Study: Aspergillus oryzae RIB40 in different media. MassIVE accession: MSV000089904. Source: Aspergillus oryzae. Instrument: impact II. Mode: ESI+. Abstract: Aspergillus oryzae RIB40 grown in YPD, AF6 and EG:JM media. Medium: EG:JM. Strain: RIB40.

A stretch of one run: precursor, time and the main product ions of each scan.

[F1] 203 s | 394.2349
high (above 30% of base peak) at m/z 149.019, 185.160, 309.151, 311.165.
mid (5-30%) at m/z 123.040, 136.071, 140.064, 141.096, 174.086, 177.097, 182.078, 197.125, 199.103, 239.112, 247.131, 248.053, 252.141, 259.103, 286.099, 307.134, 349.133, 356.099.

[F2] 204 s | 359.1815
high (above 30% of base peak) at m/z 217.130, 245.126, 263.137, 286.211, 297.143, 343.148, 355.186, 356.188, 356.219, 359.180.
mid (5-30%) at m/z 173.124, 200.088, 215.135, 227.064, 229.115, 241.115, 247.103, 265.115, 294.181, 315.154, 341.172, 357.192.

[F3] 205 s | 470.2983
high (above 30% of base peak) at m/z 470.298.
mid (5-30%) at m/z 228.094, 277.153, 467.231, 468.223, 468.243.
low (below 5%) at m/z 227.135, 229.150, 263.086, 278.157, 287.149, 339.199, 348.155, 408.113, 426.228, 433.164, 435.175, 452.158, 452.197, 453.195, 466.212, 467.161.

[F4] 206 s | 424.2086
high (above 30% of base peak) at m/z 136.071, 249.158, 265.116.
mid (5-30%) at m/z 166.056, 178.082, 187.104, 190.082, 197.126, 213.119, 214.100, 215.111, 232.117, 239.135, 243.130, 251.140, 261.121, 261.143, 262.145, 277.155, 290.121, 337.179, 339.197.

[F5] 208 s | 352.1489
high (above 30% of base peak) at m/z 311.311, 329.322.
mid (5-30%) at m/z 127.088, 157.136, 166.081, 223.105, 227.215, 241.232, 259.243, 309.296, 312.314, 313.315, 330.326.
low (below 5%) at m/z 169.056, 171.151, 177.096, 213.200, 227.197, 245.225, 301.290, 331.327, 334.138.

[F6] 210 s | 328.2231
high (above 30% of base peak) at m/z 173.124.
mid (5-30%) at m/z 128.102, 155.150, 166.081, 169.129, 170.076, 170.909, 175.117, 183.146, 189.097, 195.079, 200.067, 217.094, 221.124, 227.151, 275.136, 280.119, 293.149, 325.213.
low (below 5%) at m/z 152.029, 218.080, 280.096.

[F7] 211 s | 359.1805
high (above 30% of base peak) at m/z 214.104, 356.189.
mid (5-30%) at m/z 146.055, 158.059, 158.091, 163.093, 168.099, 170.113, 179.112, 181.127, 211.141, 215.078, 215.107, 215.136, 217.132, 263.134, 270.150, 279.132, 337.208, 355.185, 356.215, 357.188.

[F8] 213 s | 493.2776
high (above 30% of base peak) at m/z 493.278.
mid (5-30%) at m/z 199.115, 201.119, 202.080, 211.141, 231.110, 232.114, 251.136, 259.104, 275.137, 279.131, 298.128, 299.154, 317.165, 345.160, 363.179, 380.193, 381.197, 390.200, 458.240, 459.245, 476.251.

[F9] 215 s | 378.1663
high (above 30% of base peak) at m/z 185.088, 210.019, 263.136.
mid (5-30%) at m/z 117.050, 148.070, 156.067, 156.097, 158.113, 167.114, 192.007, 192.096, 202.084, 211.022, 211.139, 216.098, 230.101, 232.072, 243.110, 264.140, 319.048, 322.175, 357.164.

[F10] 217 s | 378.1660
high (above 30% of base peak) at m/z 185.088, 202.082, 210.019, 263.136.
mid (5-30%) at m/z 139.082, 152.067, 168.063, 178.082, 186.091, 188.065, 192.007, 195.108, 198.073, 200.086, 205.056, 211.084, 215.115, 217.130, 258.092, 295.192, 339.154, 376.186.

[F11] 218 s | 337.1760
high (above 30% of base peak) at m/z 153.134, 214.140.
mid (5-30%) at m/z 126.051, 154.136, 161.099, 161.973, 166.081, 166.120, 168.135, 176.064, 178.082, 179.983, 181.129, 184.072, 186.060, 204.073, 207.108, 209.125, 210.120, 243.168, 318.180, 335.163.

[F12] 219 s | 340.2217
high (above 30% of base peak) at m/z 153.134, 181.129.
mid (5-30%) at m/z 144.098, 154.137, 167.151, 168.061, 168.134, 169.164, 178.975, 179.983, 180.099, 181.091, 182.131, 188.066, 189.977, 209.125, 210.082, 210.121, 214.140, 228.094, 243.167, 318.181.

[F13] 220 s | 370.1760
high (above 30% of base peak) at m/z 183.108.
mid (5-30%) at m/z 144.076, 146.054, 154.081, 170.113, 184.110, 188.066, 211.141, 239.138, 241.117, 370.177.
low (below 5%) at m/z 166.090, 194.077, 199.083, 207.109, 207.147, 209.125, 210.005, 213.124, 228.102, 230.127, 309.183.

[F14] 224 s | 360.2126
high (above 30% of base peak) at m/z 148.056, 148.071, 158.055, 183.088, 185.160, 213.121, 217.130, 247.126, 273.122.
mid (5-30%) at m/z 120.076, 130.046, 146.054, 156.061, 198.108, 200.106, 201.118, 207.109, 211.141, 275.057, 283.161, 299.150, 307.047.

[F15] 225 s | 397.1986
high (above 30% of base peak) at m/z 178.082, 204.098, 235.152, 238.105, 321.180.
mid (5-30%) at m/z 136.070, 160.072, 174.108, 176.102, 179.086, 180.097, 207.109, 211.141, 222.109, 230.136, 231.166, 232.002, 281.158, 322.184, 335.195, 351.191, 363.190.

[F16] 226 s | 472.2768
high (above 30% of base peak) at m/z 133.082, 155.067, 177.107, 178.068, 211.139, 217.104, 226.079, 231.167, 294.144.
mid (5-30%) at m/z 194.112, 211.105, 217.079, 229.152, 241.151, 243.122, 255.134, 261.133, 287.142, 296.142, 326.167, 354.211, 469.237.

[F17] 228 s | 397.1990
high (above 30% of base peak) at m/z 120.077, 164.101, 166.082, 178.082, 212.123, 230.135, 231.168, 232.003, 235.105, 235.152, 236.106, 251.137, 281.112, 321.179.
mid (5-30%) at m/z 174.107, 204.006, 209.125, 222.109, 244.114, 247.106, 281.159, 309.181.

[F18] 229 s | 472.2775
high (above 30% of base peak) at m/z 133.081, 155.065, 177.108, 197.125, 226.080, 231.168, 261.131.
mid (5-30%) at m/z 131.065, 137.054, 173.078, 199.093, 206.063, 211.103, 213.120, 217.101, 223.104, 262.026, 264.023, 267.110, 287.148, 313.153, 331.177.

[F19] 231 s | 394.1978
high (above 30% of base peak) at m/z 149.018, 166.081, 230.135, 235.105, 235.152, 281.110, 309.180, 321.178.
mid (5-30%) at m/z 120.076, 164.102, 168.097, 182.076, 194.113, 196.093, 212.124, 216.121, 231.139, 307.132, 309.150, 310.181, 311.193, 339.191.

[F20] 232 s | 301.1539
high (above 30% of base peak) at m/z 181.130, 197.125, 243.131, 301.154.
mid (5-30%) at m/z 137.065, 153.098, 153.133, 162.050, 162.085, 167.114, 172.072, 185.066, 210.099, 211.082, 221.095, 227.137, 244.135, 256.174, 274.131, 282.185, 283.105, 299.196.

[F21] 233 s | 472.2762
high (above 30% of base peak) at m/z 133.081, 155.065, 173.077, 177.108, 199.093, 261.131, 305.159, 455.250.
mid (5-30%) at m/z 125.054, 131.065, 151.093, 156.069, 175.092, 197.125, 217.104, 226.079, 239.145, 243.121, 262.134, 287.147, 331.175, 367.195.

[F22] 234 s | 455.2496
high (above 30% of base peak) at m/z 133.080, 155.065, 178.082, 211.141.
mid (5-30%) at m/z 136.070, 166.082, 175.091, 179.085, 183.109, 199.093, 209.088, 214.122, 225.118, 243.131, 244.093, 267.130, 270.145, 285.141, 287.149, 295.164, 326.158, 337.175.

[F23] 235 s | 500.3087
high (above 30% of base peak) at m/z 133.080, 155.065, 175.092, 211.140, 232.113, 243.121, 287.146, 305.158, 420.250, 455.250, 456.256, 468.270.
mid (5-30%) at m/z 156.071, 173.076, 177.108, 199.096, 229.151, 231.168, 237.122, 291.166, 450.262, 497.272.

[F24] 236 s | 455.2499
high (above 30% of base peak) at m/z 133.081, 155.066, 178.082, 211.141, 213.120, 453.210.
mid (5-30%) at m/z 136.071, 173.077, 175.091, 185.088, 195.110, 198.072, 209.089, 212.144, 231.168, 243.121, 250.143, 269.151, 270.141, 274.116, 337.176, 452.237.

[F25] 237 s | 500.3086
high (above 30% of base peak) at m/z 211.142, 231.167, 266.184, 407.242, 420.250, 450.260, 455.251, 468.272.
mid (5-30%) at m/z 133.080, 151.091, 155.067, 175.093, 211.104, 232.115, 243.133, 309.181, 323.195, 413.240, 432.249, 469.278, 498.254, 498.271.

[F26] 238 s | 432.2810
high (above 30% of base peak) at m/z 133.081, 177.108.
mid (5-30%) at m/z 263.136.
low (below 5%) at m/z 131.065, 134.084, 175.091, 343.128.

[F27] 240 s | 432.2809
high (above 30% of base peak) at m/z 133.081, 177.108.
mid (5-30%) at m/z 134.084.
low (below 5%) at m/z 178.111, 221.136.

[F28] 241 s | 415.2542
high (above 30% of base peak) at m/z 133.080, 269.127, 341.147, 343.129.
mid (5-30%) at m/z 177.107, 191.079, 211.140, 219.107, 223.104, 225.119, 227.136, 235.073, 252.101, 254.115, 270.130, 297.121, 298.106, 309.179, 319.165, 355.186, 401.185, 413.171.

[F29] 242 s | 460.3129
high (above 30% of base peak) at m/z 133.080, 170.077, 173.124, 175.114, 177.108, 213.119, 239.135.
mid (5-30%) at m/z 136.070, 184.109, 198.072, 212.090, 237.121, 241.114, 244.106, 261.120, 263.097, 269.122, 283.142, 343.131, 381.165, 447.224, 458.193.

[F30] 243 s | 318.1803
high (above 30% of base peak) at m/z 175.082, 231.146, 259.142.
mid (5-30%) at m/z 120.076, 130.060, 132.075, 157.071, 158.056, 176.085, 178.082, 186.123, 203.078, 260.145, 276.168.
low (below 5%) at m/z 174.054, 196.070, 201.063, 213.099, 214.119, 232.149, 256.261.

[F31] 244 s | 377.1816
high (above 30% of base peak) at m/z 166.082, 184.104, 242.126, 243.110, 262.153, 288.133, 289.117, 377.182.
mid (5-30%) at m/z 120.074, 170.039, 197.125, 230.110, 237.118, 243.129, 246.110, 260.136, 270.121, 283.125, 306.143, 331.175, 359.170, 360.172.

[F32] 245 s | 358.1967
high (above 30% of base peak) at m/z 116.066, 211.141, 212.124.
mid (5-30%) at m/z 153.098, 170.114, 173.125, 181.128, 184.092, 188.067, 194.113, 197.123, 201.119, 217.105, 225.120, 229.153, 259.140, 295.163, 299.148, 309.181, 355.186, 355.212, 356.216.

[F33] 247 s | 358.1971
high (above 30% of base peak) at m/z 116.066, 170.114, 212.124, 295.164.
mid (5-30%) at m/z 152.102, 155.103, 159.087, 162.098, 166.118, 172.129, 188.102, 194.113, 197.124, 211.141, 213.121, 225.120, 249.159, 296.168, 309.178, 319.163, 354.212, 355.219.

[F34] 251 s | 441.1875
high (above 30% of base peak) at m/z 232.115.
mid (5-30%) at m/z 213.120, 230.135, 233.118, 357.180, 441.189.
low (below 5%) at m/z 164.102, 196.129, 212.124, 214.104, 244.094, 275.137, 279.132, 358.184, 387.192.

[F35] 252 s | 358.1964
high (above 30% of base peak) at m/z 116.065, 156.076, 166.092, 201.120, 212.124.
mid (5-30%) at m/z 138.087, 138.097, 170.115, 171.087, 183.086, 188.066, 193.131, 194.115, 195.109, 195.144, 197.126, 202.103, 211.140, 229.094, 239.135, 254.148, 309.179.

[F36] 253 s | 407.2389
high (above 30% of base peak) at m/z 128.102, 174.108, 230.136, 287.195, 323.195.
mid (5-30%) at m/z 129.104, 132.097, 164.103, 194.114, 199.176, 201.099, 210.109, 212.125, 231.140, 241.188, 245.183, 246.131, 247.104, 258.131, 276.141, 288.198, 360.192.

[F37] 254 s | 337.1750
high (above 30% of base peak) at m/z 160.071, 178.082.
mid (5-30%) at m/z 121.060, 128.101, 135.063, 136.071, 146.055, 149.054, 150.086, 161.075, 174.108, 179.086, 237.101, 245.161.
low (below 5%) at m/z 133.059, 146.092, 153.098, 183.146, 203.000, 205.093, 277.117, 322.122.

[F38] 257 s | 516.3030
high (above 30% of base peak) at m/z 133.081, 155.065, 177.108, 199.092, 243.120, 261.131, 305.158.
mid (5-30%) at m/z 129.049, 131.065, 137.054, 156.069, 173.077, 175.092, 195.119, 217.103, 221.135, 239.145, 262.135, 283.173, 287.148, 375.201, 499.277.

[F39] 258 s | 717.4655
high (above 30% of base peak) at m/z 161.128, 211.093, 215.174, 225.161, 237.109, 241.189, 261.183, 263.136, 277.215, 295.224, 303.230, 311.236, 321.242, 322.245, 339.253, 347.257, 429.194, 447.206, 461.290, 664.317, 665.322, 666.318.

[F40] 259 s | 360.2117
high (above 30% of base peak) at m/z 166.093, 209.104, 255.112, 263.138.
mid (5-30%) at m/z 116.065, 128.102, 140.065, 167.098, 170.114, 179.076, 181.128, 182.094, 182.113, 183.089, 194.109, 197.124, 200.124, 203.114, 209.126, 215.135, 225.117, 264.141.

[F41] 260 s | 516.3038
high (above 30% of base peak) at m/z 133.080, 155.065, 173.076, 175.092, 177.108, 195.119, 199.093, 243.120, 261.131, 287.147, 305.158, 499.277.
mid (5-30%) at m/z 125.054, 131.065, 151.091, 217.104, 219.119, 239.146, 331.175, 411.223, 455.250, 500.280.

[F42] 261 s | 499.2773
high (above 30% of base peak) at m/z 497.238.
mid (5-30%) at m/z 133.081, 155.065, 177.108, 211.103, 213.119, 221.134, 368.219.
low (below 5%) at m/z 131.065, 141.098, 175.094, 215.135, 239.146, 261.123, 287.146, 419.161, 499.283.

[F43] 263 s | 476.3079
high (above 30% of base peak) at m/z 133.080, 177.108.
mid (5-30%) at m/z 134.084, 178.111, 198.088, 221.134, 244.094, 264.121, 391.165, 392.169.
low (below 5%) at m/z 131.065, 175.091, 199.176, 230.114, 239.145, 246.108, 249.068, 313.155, 421.175, 439.188, 459.282.

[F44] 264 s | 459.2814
high (above 30% of base peak) at m/z 148.056, 177.106, 182.077, 188.066, 195.145, 199.104, 205.094, 209.123, 211.140, 213.084, 221.126, 229.150, 235.089, 236.090, 237.120, 267.130, 281.146, 285.119, 294.143, 299.156, 343.131, 456.233.

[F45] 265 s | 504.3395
high (above 30% of base peak) at m/z 175.114, 197.089, 211.105, 215.135, 229.150, 230.135, 232.113, 248.146, 263.173, 291.169, 293.149, 293.184, 311.194, 313.129, 388.193, 452.279.
mid (5-30%) at m/z 198.091, 212.106, 244.119, 254.112, 339.192, 345.131.

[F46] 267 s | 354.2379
high (above 30% of base peak) at m/z 167.150, 195.145.
mid (5-30%) at m/z 144.096, 168.152, 196.148, 197.124, 223.140, 225.120, 257.183, 310.210.
low (below 5%) at m/z 120.075, 136.070, 144.075, 151.118, 178.082, 182.077, 183.180, 188.065, 206.077, 212.125, 225.042, 352.187.

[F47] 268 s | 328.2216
high (above 30% of base peak) at m/z 170.077, 198.073, 229.153, 280.164.
mid (5-30%) at m/z 124.071, 152.066, 166.090, 168.078, 169.130, 182.113, 188.065, 190.029, 193.128, 195.110, 199.076, 215.137, 221.123, 222.001, 249.996, 255.109, 279.180, 284.175.

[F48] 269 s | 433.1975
high (above 30% of base peak) at m/z 136.070, 166.080, 167.150, 172.091, 173.125, 195.147, 209.123, 213.119, 226.105, 235.143, 244.115, 249.121, 255.131, 265.152, 267.131, 275.138, 353.153, 355.166, 385.175.
mid (5-30%) at m/z 229.131, 271.129, 430.254.

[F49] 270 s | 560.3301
high (above 30% of base peak) at m/z 133.080, 155.065, 177.108, 199.092, 243.120, 261.132, 287.147, 305.158.
mid (5-30%) at m/z 125.055, 131.065, 134.084, 173.076, 175.092, 195.119, 217.103, 221.135, 239.145, 262.136, 283.174, 331.174, 543.303, 544.306.

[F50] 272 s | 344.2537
high (above 30% of base peak) at m/z 155.102, 195.109.
mid (5-30%) at m/z 124.107, 172.128, 181.091, 183.145, 184.105, 186.086, 188.123, 193.092, 196.112, 197.125, 198.123, 207.108, 208.138, 213.098, 217.013, 223.104, 252.108, 297.158, 297.194, 341.147.

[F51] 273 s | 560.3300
high (above 30% of base peak) at m/z 133.081, 155.065, 173.076, 175.092, 177.108, 195.119, 199.093, 239.146, 243.120, 287.148, 305.158, 543.303.
mid (5-30%) at m/z 125.054, 131.065, 151.091, 217.104, 219.119, 221.135, 261.131, 331.175, 349.185, 499.276.

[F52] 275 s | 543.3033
high (above 30% of base peak) at m/z 541.264.
mid (5-30%) at m/z 133.081, 155.066, 177.107, 185.124, 213.119, 257.127, 275.135, 279.131, 372.190, 464.235, 465.251.
low (below 5%) at m/z 178.080, 211.104, 221.134, 225.040, 287.146, 305.157, 313.154, 333.181, 463.235, 541.339.

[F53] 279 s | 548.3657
high (above 30% of base peak) at m/z 133.081, 181.126, 213.120, 225.122, 235.105, 237.119, 275.135, 277.115, 279.133, 288.084, 319.160, 327.171, 373.173, 375.216, 386.171, 390.191, 501.202, 529.294, 531.251, 545.269, 545.326, 546.224.

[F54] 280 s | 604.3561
high (above 30% of base peak) at m/z 133.081, 155.065, 173.076, 177.108, 199.093, 243.120, 261.131, 287.147, 305.158.
mid (5-30%) at m/z 125.054, 131.065, 151.092, 175.092, 195.119, 217.104, 221.135, 239.146, 283.173, 331.174, 349.185, 587.330, 588.333.

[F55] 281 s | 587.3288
high (above 30% of base peak) at m/z 133.081, 155.066, 173.076, 177.108, 287.147.
mid (5-30%) at m/z 125.055, 129.049, 131.065, 134.083, 137.054, 157.080, 175.092, 195.119, 199.093, 217.103, 239.146, 243.120, 261.131, 305.158, 331.174, 349.183, 585.290.

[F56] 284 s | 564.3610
high (above 30% of base peak) at m/z 133.081, 177.108.
mid (5-30%) at m/z 134.084, 175.092, 178.111, 221.135, 547.335.
low (below 5%) at m/z 131.065, 265.162, 283.173.

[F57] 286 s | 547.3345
high (above 30% of base peak) at m/z 133.081, 177.107, 245.183.
mid (5-30%) at m/z 194.113, 211.104, 213.118, 225.120, 229.150, 245.128, 253.153, 272.100, 289.150, 305.109, 325.144, 326.205, 356.196, 372.161, 374.181, 384.179, 471.184, 544.272, 545.244.

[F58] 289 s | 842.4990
high (above 30% of base peak) at m/z 133.081, 177.108, 199.093, 239.146, 243.120, 287.148, 331.175.
mid (5-30%) at m/z 137.054, 155.065, 195.119, 203.097, 269.135, 283.174, 305.160, 321.176, 327.198, 332.176, 375.201, 411.225, 419.228, 434.104, 840.401.

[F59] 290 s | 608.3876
high (above 30% of base peak) at m/z 133.081, 177.108.
mid (5-30%) at m/z 131.065, 134.084, 175.092, 178.111, 221.135, 265.163.
low (below 5%) at m/z 219.119, 591.362.

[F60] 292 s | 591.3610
high (above 30% of base peak) at m/z 133.081, 177.108.
mid (5-30%) at m/z 134.084, 155.065, 166.083, 199.103, 201.118, 202.092, 211.140, 213.121, 216.134, 221.131, 227.100, 229.150, 255.135, 263.137, 279.135, 321.121, 328.222, 352.159, 370.181, 422.170.

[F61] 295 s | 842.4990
high (above 30% of base peak) at m/z 133.080, 177.108, 199.093, 243.120, 287.147, 331.175.
mid (5-30%) at m/z 155.065, 175.092, 195.119, 201.108, 219.120, 221.135, 225.108, 239.146, 244.123, 269.137, 283.173, 288.152, 327.202, 332.178, 375.201, 419.228.

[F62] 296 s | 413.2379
high (above 30% of base peak) at m/z 133.080, 155.102, 177.108, 225.121, 229.151, 265.153, 267.132, 281.116, 296.197, 297.142, 335.195, 336.196, 369.202, 371.209, 392.218, 395.218, 396.211, 410.174, 410.198, 410.229, 411.190, 411.218.

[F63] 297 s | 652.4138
high (above 30% of base peak) at m/z 133.081, 177.108.
mid (5-30%) at m/z 131.065, 134.084, 175.092, 178.111, 221.135, 265.162, 635.388.
low (below 5%) at m/z 219.120, 222.139, 309.190.
